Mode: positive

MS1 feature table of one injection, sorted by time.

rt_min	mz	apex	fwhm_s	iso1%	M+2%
16.12	527.543	4.6e1	6	-	-
16.12	638.504	1.8e1	5	-	-
16.13	551.531	8.9e1	6	-	-
16.13	103.959	2.5e1	5	-	-
16.13	549.507	5.9e1	4	-	-
16.13	586.627	2.7e1	5	-	-
16.14	633.623	7.8e1	7	-	-
16.15	631.589	6.6e1	6	-	-
16.15	627.534	2.7e1	4	-	-
16.15	113.015	2.4e1	3	-	-
16.16	532.484	6.7e1	12	-	-
16.16	143.962	5.6e1	5	-	-
16.16	525.511	5.3e1	3	-	-
16.16	338.340	4.8e1	5	-	-
16.18	512.525	8.7e1	8	-	-
16.18	546.499	6.4e1	4	-	-
16.18	509.477	3.7e1	7	-	-
16.19	649.647	7.2e1	4	-	-
16.19	679.708	4.6e1	3	-	-
16.19	634.884	2.8e1	4	-	-
16.20	718.740	3.2e1	3	-	-
16.21	687.659	4.4e1	6	-	-
16.21	112.518	3.6e1	4	-	-
16.22	631.587	6.2e1	4	-	-
16.22	645.608	5.0e1	6	-	-
16.23	625.643	6.1e1	4	-	-
16.23	539.503	5.0e1	4	-	-
16.24	551.534	8.7e1	8	-	-
16.24	607.599	8.9e1	3	-	-
16.25	605.579	7.9e1	4	-	-
16.25	654.615	5.1e1	7	-	-
16.25	102.092	2.8e1	5	-	-
16.26	508.486	8.6e1	6	-	-
16.26	520.495	7.4e1	4	-	-
16.26	583.598	5.5e1	7	-	-
16.26	525.488	4.3e1	4	-	-
16.27	553.568	9.1e1	4	-	-
16.27	100.508	4.5e1	8	-	-
16.28	637.664	7.2e1	4	-	-
16.28	585.494	4.2e1	6	-	-
